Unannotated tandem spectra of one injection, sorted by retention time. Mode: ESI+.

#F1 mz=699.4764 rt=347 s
#mz|RA
175.1340|3
215.1428|4
233.1874|2
389.2589|3
447.2900|2
696.4853|3
696.5421|3
697.4625|2
697.5139|3
699.4766|100

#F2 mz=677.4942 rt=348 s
#mz|RA
108.0820|44
117.0883|53
137.1043|43
166.1270|33
175.1315|79
204.1546|41
233.1752|61
262.1952|31
337.1062|42
365.1389|100

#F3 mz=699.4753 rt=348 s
#mz|RA
101.0964|2
175.1410|1
287.1756|2
405.3025|1
425.3166|2
505.3306|2
621.4195|2
697.4566|2
697.5078|5
699.4769|100

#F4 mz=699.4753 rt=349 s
#mz|RA
99.0772|2
117.0865|2
175.1347|2
177.1086|3
244.1690|2
273.1874|3
505.3372|2
696.4995|2
697.4800|5
699.4759|100

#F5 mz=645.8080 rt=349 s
#mz|RA
87.0387|20
108.0820|40
115.0718|40
117.0873|30
137.1044|47
166.1252|24
175.1322|45
337.1046|100
349.2583|18
642.4130|26

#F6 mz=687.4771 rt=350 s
#mz|RA
81.0263|48
117.0874|54
175.1316|54
186.1231|79
214.1347|58
215.1445|66
389.2497|40
684.4453|100
684.9562|70
685.4516|68

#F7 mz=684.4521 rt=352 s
#mz|RA
117.0882|13
272.1806|8
297.0245|11
315.0241|8
337.1055|8
365.1393|10
680.9363|42
681.4439|32
682.5191|10
684.4494|100

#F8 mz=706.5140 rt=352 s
#mz|RA
117.0877|20
137.1056|22
166.1271|22
175.1362|31
233.1741|31
337.1058|27
365.1356|100
702.9567|49
703.4513|48
703.5272|19

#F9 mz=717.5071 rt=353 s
#mz|RA
99.0775|34
117.0890|94
157.1020|36
175.1340|39
186.1230|70
215.1449|100
244.1665|51
273.1882|75
621.4199|35
715.5095|47

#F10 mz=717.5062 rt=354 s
#mz|RA
117.0894|56
175.1301|66
186.1235|100
215.1454|59
244.1676|43
273.1867|49
302.2077|35
447.2917|40
563.3705|33
715.5338|32

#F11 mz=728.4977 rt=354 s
#mz|RA
337.1050|41
338.1070|6
505.3367|4
724.4566|4
724.9693|13
725.4633|9
726.0172|4
726.4767|4
726.5221|5
728.4966|100

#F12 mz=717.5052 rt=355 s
#mz|RA
117.0877|95
157.1024|70
175.1312|76
185.1134|52
186.1236|82
215.1458|94
233.1749|79
244.1658|77
273.1865|100
389.2557|51

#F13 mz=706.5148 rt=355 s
#mz|RA
99.0782|37
108.0832|53
117.0882|82
137.1058|73
166.1270|40
175.1314|100
204.1526|53
233.1765|80
365.1380|43
702.9583|36

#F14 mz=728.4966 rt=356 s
#mz|RA
215.1429|3
244.1642|2
302.2129|2
337.1070|3
724.4665|2
724.9650|4
725.9742|2
726.0173|2
726.5262|2
728.4965|100

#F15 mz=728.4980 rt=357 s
#mz|RA
117.0890|2
133.0904|2
175.1316|3
186.1240|3
302.2092|3
389.2508|3
724.9678|6
725.4641|3
726.4946|5
728.4971|100

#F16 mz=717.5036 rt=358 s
#mz|RA
115.0729|35
185.1166|39
186.1225|100
215.1470|69
244.1670|38
273.1835|42
447.2952|39
713.4724|36
713.9700|45
714.4768|37

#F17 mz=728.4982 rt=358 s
#mz|RA
157.1002|4
175.1330|7
186.1231|4
233.1764|5
389.2464|3
725.5122|4
725.5528|6
726.4810|3
726.5289|6
728.4963|100

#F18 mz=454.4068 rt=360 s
#mz|RA
95.0874|7
135.0996|5
161.1293|5
173.1337|6
213.1709|7
241.1928|4
395.3569|10
410.3650|5
436.3424|5
454.4063|100

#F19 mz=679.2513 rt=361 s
#mz|RA
117.0898|3
337.1044|54
338.1086|5
365.1362|100
366.1406|35
438.2931|3
675.4894|3
676.5026|3
677.4529|11
677.5067|5

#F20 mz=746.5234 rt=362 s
#mz|RA
117.0880|55
175.1306|49
186.1235|100
215.1447|62
233.1719|30
244.1652|63
273.1860|50
389.2533|30
447.2968|30
563.3794|38

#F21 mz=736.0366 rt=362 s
#mz|RA
101.0938|22
108.0825|96
115.0737|49
117.0879|100
137.1041|36
166.1266|54
175.1303|99
233.1755|86
262.1941|42
291.2136|29

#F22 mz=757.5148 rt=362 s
#mz|RA
108.0832|2
175.1306|3
186.1228|3
244.1691|2
389.2613|2
445.2328|2
754.4860|3
755.0428|4
755.5547|6
757.5181|100

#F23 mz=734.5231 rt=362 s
#mz|RA
108.0842|25
115.0730|29
117.0886|63
137.1064|56
166.1280|26
175.1319|81
204.1516|39
233.1753|100
262.2007|25
320.2351|22

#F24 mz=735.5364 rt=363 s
#mz|RA
108.0821|62
115.0727|41
117.0879|87
137.1047|54
166.1278|43
175.1321|100
204.1542|39
233.1743|84
262.1947|54
291.2174|43

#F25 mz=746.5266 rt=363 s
#mz|RA
117.0894|50
186.1229|100
215.1442|52
233.1746|60
244.1659|55
273.1868|81
389.2566|40
621.4169|44
679.4617|47
744.8455|46

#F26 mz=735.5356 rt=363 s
#mz|RA
108.0827|36
115.0723|35
117.0885|62
137.1044|39
166.1265|52
175.1324|88
204.1534|46
233.1743|100
262.1943|39
291.2178|57

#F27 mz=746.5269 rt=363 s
#mz|RA
117.0873|60
175.1325|45
186.1249|86
215.1454|100
244.1646|75
273.1867|100
389.2472|70
447.2984|74
563.3728|54
621.4198|50

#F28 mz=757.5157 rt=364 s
#mz|RA
115.0719|1
157.1005|2
186.1231|2
273.1889|1
337.1025|2
360.2461|2
755.0354|4
755.5081|3
755.5598|3
757.5167|100

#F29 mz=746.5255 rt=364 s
#mz|RA
115.0719|43
117.0890|58
186.1239|100
215.1460|83
233.1759|40
244.1675|68
273.1845|40
389.2512|40
447.2950|46
563.3776|41

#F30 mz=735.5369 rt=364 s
#mz|RA
101.0921|33
108.0819|59
115.0724|32
117.0879|89
137.1044|65
166.1264|48
175.1315|100
204.1530|50
233.1743|90
262.1983|38

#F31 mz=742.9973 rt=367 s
#mz|RA
117.0877|18
175.1310|23
215.1475|12
244.1642|15
273.1871|11
447.2902|20
505.3479|13
737.5085|12
739.5524|17
742.9933|100

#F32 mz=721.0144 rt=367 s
#mz|RA
87.0407|66
99.0754|23
101.0925|19
108.0831|68
117.0869|100
137.1056|44
175.1331|67
233.1743|34
291.2139|19
717.5234|21

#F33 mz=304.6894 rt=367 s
#mz|RA
139.9906|40
141.9821|53
145.0872|26
171.9739|100
173.9653|25
183.1012|21
272.1399|21
293.6783|28
294.1851|35
294.6770|22

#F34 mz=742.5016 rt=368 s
#mz|RA
99.0752|60
137.1081|48
175.1358|79
215.1454|46
244.1651|98
389.2504|49
429.3712|100
447.2957|76
505.3308|45
740.5244|52

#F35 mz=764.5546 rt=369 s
#mz|RA
108.0818|22
117.0885|83
137.1062|41
157.1221|27
166.1244|38
175.1332|100
204.1547|39
233.1748|45
262.1961|45
291.2176|51

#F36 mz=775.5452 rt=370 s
#mz|RA
99.0758|37
117.0873|74
157.1217|48
175.1319|43
186.1255|43
215.1444|100
244.1661|64
273.1870|54
302.2062|49
563.3776|36

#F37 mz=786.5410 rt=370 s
#mz|RA
244.1629|5
260.2387|5
365.1402|11
783.5614|5
783.6187|5
783.8798|6
784.0611|6
784.2139|4
784.5490|9
786.5426|100

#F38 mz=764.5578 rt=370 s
#mz|RA
108.0824|55
117.0890|70
137.1049|27
166.1260|35
175.1320|90
195.1472|29
204.1522|56
233.1747|100
262.1973|49
291.2160|42

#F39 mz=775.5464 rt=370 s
#mz|RA
115.0718|64
117.0889|90
175.1323|81
186.1237|100
215.1466|68
233.1737|72
273.1865|78
389.2537|63
447.2906|70
505.3378|93

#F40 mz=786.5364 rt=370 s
#mz|RA
175.1299|2
273.1820|3
337.1034|4
365.1342|5
782.6225|2
783.5405|5
784.0522|5
784.5636|4
784.6146|3
786.5383|100

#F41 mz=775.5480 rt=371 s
#mz|RA
117.0890|52
175.1313|40
186.1228|100
215.1448|80
244.1657|46
273.1882|69
302.2092|41
389.2525|46
447.2967|36
563.3765|40

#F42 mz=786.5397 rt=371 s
#mz|RA
186.1263|2
365.1390|5
366.1359|2
783.5281|2
783.5940|2
783.8541|2
784.0612|5
784.5521|4
784.5962|3
786.5368|100

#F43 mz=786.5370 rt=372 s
#mz|RA
233.1839|1
273.1732|2
302.2061|2
365.1396|3
783.5389|3
783.5886|2
783.8771|3
784.0621|5
784.5621|7
786.5398|100

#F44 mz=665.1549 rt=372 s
#mz|RA
99.0775|32
108.0819|56
117.0879|100
137.1048|28
175.1317|65
233.1732|68
291.2158|19
495.2683|21
663.4511|30
663.4894|24

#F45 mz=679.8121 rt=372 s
#mz|RA
108.0820|3
175.1318|6
186.1282|4
337.1056|31
338.1096|12
365.1369|100
366.1402|26
409.2676|8
467.3082|5
677.4538|4

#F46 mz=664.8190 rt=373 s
#mz|RA
87.0415|25
108.0813|34
117.0892|100
137.1050|36
175.1311|78
233.1770|44
234.1780|26
291.2195|40
495.2684|34
662.5328|26

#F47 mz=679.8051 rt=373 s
#mz|RA
177.1188|3
215.1485|3
337.1060|52
338.1088|13
345.2335|3
365.1359|100
366.1396|21
367.1440|4
380.2520|4
467.3138|5

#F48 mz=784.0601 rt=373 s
#mz|RA
117.0906|25
157.1052|22
175.1330|59
186.1221|23
365.1342|40
389.2604|22
445.2315|30
737.5182|25
781.6198|50
784.0614|100

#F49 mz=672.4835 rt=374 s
#mz|RA
108.0828|75
117.0881|43
137.1035|100
166.1276|42
175.1306|44
186.1238|34
195.8033|33
204.1519|34
215.1454|62
233.1736|75

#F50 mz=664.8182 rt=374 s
#mz|RA
87.0340|20
99.0769|27
108.0835|64
115.0734|36
117.0880|90
137.1032|46
175.1310|100
195.1479|19
233.1753|36
291.2131|26

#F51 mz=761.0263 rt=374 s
#mz|RA
99.0773|50
108.0833|88
117.0882|100
137.1033|52
166.1272|76
175.1323|81
204.1549|40
233.1749|99
262.1982|36
291.2203|39

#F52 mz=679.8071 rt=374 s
#mz|RA
175.1328|5
186.1183|6
331.7315|4
337.1060|39
338.1077|9
342.2181|4
365.1382|100
366.1393|24
367.1530|7
438.2868|4

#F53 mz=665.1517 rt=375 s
#mz|RA
99.0762|35
108.0836|70
115.0735|40
117.0884|91
137.1062|34
166.1260|46
175.1321|100
204.1516|26
233.1759|58
291.2168|27

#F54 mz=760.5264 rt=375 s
#mz|RA
87.0399|31
99.0752|34
101.0919|29
108.0822|53
115.0738|45
117.0878|65
137.1039|36
175.1312|100
233.1747|97
262.1928|35

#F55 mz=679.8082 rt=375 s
#mz|RA
186.1265|6
267.1842|4
337.1057|39
338.1088|8
365.1363|100
366.1387|23
367.1419|5
409.2718|4
467.3056|7
554.3723|4

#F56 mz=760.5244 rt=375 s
#mz|RA
87.0410|33
108.0828|68
117.0887|100
137.1057|70
157.1186|38
166.1254|38
175.1319|91
204.1541|63
233.1731|92
262.1961|50

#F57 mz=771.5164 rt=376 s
#mz|RA
117.0887|29
186.1226|43
233.1741|28
244.1638|39
273.1887|29
389.2496|23
447.2961|45
621.4160|23
769.6682|25
771.5124|100

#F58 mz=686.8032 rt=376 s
#mz|RA
108.0816|14
137.1048|12
157.1202|11
166.1244|15
175.1320|33
233.1784|11
380.2452|10
438.2931|18
447.2982|8
686.7964|100

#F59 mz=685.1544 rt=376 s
#mz|RA
117.0877|83
155.0767|50
166.1240|52
233.1705|99
306.2186|49
328.1883|55
366.1377|89
438.2958|73
467.7275|52
505.3327|100

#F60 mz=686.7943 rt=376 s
#mz|RA
99.0766|9
101.0955|8
115.0718|8
137.1034|9
175.1281|23
233.1751|7
483.3838|7
683.4850|7
684.6420|8
686.8027|100

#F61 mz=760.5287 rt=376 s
#mz|RA
87.0395|54
108.0823|100
117.0885|67
137.1042|46
157.1230|28
166.1257|51
175.1315|42
200.1275|40
204.1528|35
233.1743|86

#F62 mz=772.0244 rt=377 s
#mz|RA
157.1014|21
186.1228|30
215.1466|37
273.1838|31
389.2500|35
447.2888|25
563.3782|25
769.5541|26
769.6743|75
772.0134|100

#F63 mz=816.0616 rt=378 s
#mz|RA
175.1300|8
233.1786|9
244.1695|7
273.1840|9
337.1050|17
355.0691|7
652.5989|9
813.5528|9
814.5520|15
816.0650|100

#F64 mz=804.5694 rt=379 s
#mz|RA
117.0890|83
157.1203|49
186.1228|100
215.1446|93
233.1748|52
273.1873|59
302.2082|72
360.2513|53
447.2924|64
679.4654|57

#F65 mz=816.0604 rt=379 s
#mz|RA
117.0890|6
215.1421|4
337.1044|3
652.5900|4
813.0760|6
813.5869|6
813.6373|6
814.0810|4
814.5546|26
816.0604|100

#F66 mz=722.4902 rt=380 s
#mz|RA
117.0886|5
495.2674|13
551.3289|24
552.3312|11
607.3933|41
608.3975|18
663.4540|100
664.4581|50
665.4633|12
685.4334|15

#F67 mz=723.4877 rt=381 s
#mz|RA
495.2686|19
551.3279|27
552.3291|13
607.3904|53
608.3964|19
663.4545|100
664.4572|60
665.4621|14
685.4356|17
686.4371|10

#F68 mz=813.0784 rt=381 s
#mz|RA
117.0870|56
186.1251|85
337.1100|47
360.2491|53
389.2539|50
438.2842|51
447.2965|53
495.2748|48
621.4204|59
813.0782|100

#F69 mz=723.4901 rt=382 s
#mz|RA
439.2081|11
495.2650|26
551.3273|33
552.3315|13
607.3903|45
608.3939|21
663.4534|100
664.4575|49
665.4586|10
685.4352|17

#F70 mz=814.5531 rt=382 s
#mz|RA
99.0761|11
157.1192|15
215.1445|27
447.2959|9
505.3347|15
563.3854|14
652.6024|11
795.5392|20
812.5828|10
814.5576|100

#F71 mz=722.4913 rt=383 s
#mz|RA
439.2020|9
495.2650|18
551.3287|24
552.3316|9
607.3926|41
608.3946|13
663.4529|100
664.4576|58
665.4571|9
685.4357|11

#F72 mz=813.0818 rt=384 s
#mz|RA
117.0864|92
157.1039|51
186.1223|71
235.1707|58
273.2116|40
331.2307|53
360.2457|45
447.2892|38
809.6794|44
813.0793|100

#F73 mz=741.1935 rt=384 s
#mz|RA
239.0941|24
299.0616|100
300.0601|25
359.0281|54
416.0344|19
429.0917|32
430.0932|23
503.1060|45
504.1089|30
737.5884|23

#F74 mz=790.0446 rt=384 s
#mz|RA
101.0913|31
108.0832|55
115.0717|41
117.0891|67
166.1275|43
175.1309|47
204.1538|44
233.1756|100
262.1951|30
291.2153|29

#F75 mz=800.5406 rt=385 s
#mz|RA
117.0891|86
157.0998|47
175.1313|68
186.1234|93
215.1443|54
244.1672|62
302.2066|64
447.2975|79
563.3843|55
800.5419|100

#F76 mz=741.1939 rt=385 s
#mz|RA
239.0927|28
299.0614|100
300.0627|28
355.0679|28
359.0260|36
429.0886|52
430.0886|27
503.1076|84
504.1105|40
737.5938|23

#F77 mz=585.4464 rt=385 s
#mz|RA
253.1951|9
279.8373|9
344.2920|9
398.3503|12
411.3571|100
412.3535|13
475.9993|11
505.0155|9
531.2518|15
558.0203|25

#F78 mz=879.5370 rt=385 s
#mz|RA
115.0752|5
117.0846|5
166.1299|4
175.1298|6
204.1677|4
217.1050|100
218.1104|24
291.2235|5
850.2835|5
875.6315|12

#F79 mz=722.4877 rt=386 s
#mz|RA
439.2027|11
495.2660|11
551.3297|22
552.3334|8
607.3922|36
608.3925|10
663.4548|100
664.4567|41
665.4591|7
685.4316|14

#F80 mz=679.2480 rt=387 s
#mz|RA
305.8656|5
337.1037|40
338.1116|13
365.1372|100
366.1400|30
437.2743|5
438.2852|5
467.3107|6
663.4556|6
677.4724|5

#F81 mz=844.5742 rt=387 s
#mz|RA
175.1279|10
206.1366|9
233.1790|10
505.3184|10
551.5153|9
679.5078|9
842.1051|18
842.2547|10
842.6006|17
844.5849|100

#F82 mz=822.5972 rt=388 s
#mz|RA
99.0781|37
108.0820|41
115.0713|30
117.0882|97
137.1058|49
175.1310|100
233.1751|73
262.1965|45
291.2147|53
320.7438|31

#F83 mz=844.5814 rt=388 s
#mz|RA
79.0623|5
101.0976|4
214.1473|5
287.1768|6
506.3422|5
533.4747|5
841.5708|6
841.7677|5
842.5798|6
844.5768|100

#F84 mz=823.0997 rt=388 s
#mz|RA
99.0776|61
108.0832|62
117.0879|99
137.1051|56
157.1201|85
175.1327|84
204.1559|100
233.1760|97
262.1949|64
291.2148|97

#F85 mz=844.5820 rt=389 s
#mz|RA
117.0887|5
302.2099|4
365.1388|4
499.3328|3
841.6579|5
841.8998|4
842.0944|4
842.5549|6
842.6013|10
844.5781|100

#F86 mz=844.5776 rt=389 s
#mz|RA
117.0882|3
157.1009|3
244.1658|2
273.1884|2
621.4114|5
840.6548|4
841.5869|3
842.0995|3
842.6075|7
844.5773|100

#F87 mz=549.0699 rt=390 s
#mz|RA
99.0617|15
99.0784|24
108.0855|27
115.0734|18
117.0878|100
137.1011|37
157.1186|14
175.1307|51
233.1771|18
367.2674|28

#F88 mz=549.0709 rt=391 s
#mz|RA
99.0785|32
108.0832|100
115.0736|43
117.0880|86
137.1052|29
166.1256|35
175.1288|46
195.1498|26
233.1762|43
337.0962|23

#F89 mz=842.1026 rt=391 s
#mz|RA
175.1330|46
186.1244|67
233.1741|67
505.3423|32
563.3682|42
564.3856|35
621.4196|49
839.5707|35
839.6660|88
842.0913|100

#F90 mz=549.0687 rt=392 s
#mz|RA
87.0410|63
99.0781|19
108.0831|69
115.0716|21
117.0881|100
137.1051|47
166.1253|35
175.1319|79
233.1766|55
547.4377|20

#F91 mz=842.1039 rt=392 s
#mz|RA
157.1201|48
233.1739|37
273.2056|41
389.2481|39
447.2946|37
505.3303|48
563.3803|45
679.4597|54
839.6411|57
842.1033|100

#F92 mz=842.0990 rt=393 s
#mz|RA
99.0776|19
117.0872|37
215.1458|18
429.2891|19
447.2857|37
525.3514|18
563.3836|20
621.4094|29
839.6536|100
842.1004|50

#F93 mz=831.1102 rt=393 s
#mz|RA
117.0892|68
157.1044|51
175.1321|69
186.1234|79
215.1431|87
244.1659|100
273.1867|73
302.2106|52
505.3369|60
829.5596|82

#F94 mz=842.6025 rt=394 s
#mz|RA
101.0939|48
115.0743|49
117.0868|47
175.1313|54
302.2119|59
505.3397|63
506.3415|41
839.6526|70
840.6592|82
842.5975|100

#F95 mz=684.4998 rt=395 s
#mz|RA
108.0862|29
115.0731|41
117.0870|100
137.1039|60
166.1261|22
175.1304|93
233.1737|40
337.1020|32
365.1335|28
366.1372|26

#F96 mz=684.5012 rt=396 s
#mz|RA
87.0403|28
99.0760|38
108.0813|38
115.0735|31
117.0873|100
137.1056|62
166.1250|33
175.1316|90
233.1721|34
337.1028|25

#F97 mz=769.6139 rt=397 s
#mz|RA
115.9631|12
179.0036|16
207.1496|9
215.1387|9
233.1728|9
369.2618|10
380.2770|9
387.1921|9
767.6116|32
769.6122|100

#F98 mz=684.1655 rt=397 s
#mz|RA
99.0763|31
108.0830|94
115.0714|30
117.0889|100
137.1040|50
157.1220|30
175.1305|68
233.1762|61
291.2156|26
366.1400|37

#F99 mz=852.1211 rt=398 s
#mz|RA
99.0739|28
101.0934|39
117.0877|82
137.1048|45
157.1205|35
175.1321|95
204.1548|69
233.1744|37
262.1971|61
291.2157|100

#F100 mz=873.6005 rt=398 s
#mz|RA
175.1335|12
233.1819|10
291.2191|15
387.2318|10
448.2910|10
869.6589|15
870.6454|14
871.1190|17
871.6182|36
873.5994|100

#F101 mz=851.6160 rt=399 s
#mz|RA
87.0403|25
99.0757|26
117.0885|65
137.1046|50
157.1213|24
175.1311|61
204.1540|23
233.1743|100
262.1975|26
291.2176|45

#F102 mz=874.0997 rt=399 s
#mz|RA
99.0562|5
115.0719|5
117.0898|7
175.1324|5
459.3206|5
563.3799|5
872.0731|7
872.1278|12
872.5975|33
874.1012|100

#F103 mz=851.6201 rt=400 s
#mz|RA
99.0763|28
115.0730|77
117.0874|83
137.1042|36
166.1264|50
175.1306|64
204.1546|38
233.1742|100
262.1949|30
291.2163|35

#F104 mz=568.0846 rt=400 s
#mz|RA
87.0395|40
99.0756|21
108.0806|45
115.0691|35
117.0879|100
137.1060|50
175.1318|37
233.1723|50
291.2176|24
565.5763|19

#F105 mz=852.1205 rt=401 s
#mz|RA
108.0828|48
115.0730|37
117.0887|55
157.1198|31
166.1255|32
175.1317|100
204.1523|38
233.1743|78
262.1982|42
291.2184|57

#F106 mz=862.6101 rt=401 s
#mz|RA
175.1321|64
186.1237|100
244.1668|73
273.1850|65
331.2280|60
447.2985|62
563.3765|78
737.4963|74
858.5793|60
859.0762|76

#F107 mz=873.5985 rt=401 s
#mz|RA
99.0759|2
117.0896|4
175.1308|2
233.1823|4
389.2581|2
679.4624|3
737.5002|2
871.1290|8
871.6260|5
873.5994|100

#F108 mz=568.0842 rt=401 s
#mz|RA
99.0785|32
108.0842|68
115.0738|46
117.0895|100
137.1034|42
157.1231|23
166.1247|37
175.1330|51
233.1712|30
565.5687|19

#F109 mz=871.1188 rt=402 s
#mz|RA
101.0927|30
115.0724|50
561.3558|29
563.3749|47
621.4105|41
679.4570|45
680.4706|35
738.5042|29
869.4545|30
871.1193|100

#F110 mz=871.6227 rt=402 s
#mz|RA
157.1243|24
186.1227|31
206.1352|27
233.1750|27
505.3353|33
563.3869|23
621.4234|25
868.6564|19
869.6640|19
871.6272|100

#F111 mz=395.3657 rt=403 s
#mz|RA
108.0870|10
145.0978|23
163.1458|11
173.1374|10
213.1630|17
255.2149|12
328.2904|8
393.1989|12
393.2700|11
395.3706|100

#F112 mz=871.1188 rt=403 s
#mz|RA
117.0893|100
157.1024|86
175.1284|98
233.1736|57
448.2940|53
563.3885|60
621.4167|87
677.4514|53
737.4999|64
795.5425|61

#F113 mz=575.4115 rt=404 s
#mz|RA
99.0770|57
108.0844|100
117.0872|74
137.1030|32
166.1249|48
186.1220|46
215.1482|34
291.2178|41
412.3693|53
447.2874|33

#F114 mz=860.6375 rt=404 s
#mz|RA
117.0893|54
186.1225|73
244.1672|100
273.1860|64
302.2091|55
447.2909|57
505.3341|75
563.3759|72
621.4166|58
679.4559|65

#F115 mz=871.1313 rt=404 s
#mz|RA
117.0878|89
157.1214|90
175.1293|82
186.1216|100
274.1857|57
302.2049|87
447.3127|49
563.3691|89
621.4181|72
679.4537|89

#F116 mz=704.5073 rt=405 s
#mz|RA
117.0864|14
137.1013|8
157.1196|13
175.1308|14
224.1765|8
232.1147|9
283.2661|15
365.1369|100
366.1377|9
402.9372|8

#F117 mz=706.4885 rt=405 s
#mz|RA
108.0833|12
117.0891|20
175.1326|19
195.1488|9
283.2620|23
290.1533|13
365.1377|100
366.1394|25
438.2984|9
706.4841|87

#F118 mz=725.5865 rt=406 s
#mz|RA
117.0878|8
121.1056|7
233.1759|8
551.3286|12
607.3842|12
608.3993|7
663.4545|43
664.4539|39
723.5756|13
725.5922|100

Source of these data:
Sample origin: Homo sapiens
Acquired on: maXis
Sample: clinical group: healthy; material: skin
Project: DrugMetabolism
Tags: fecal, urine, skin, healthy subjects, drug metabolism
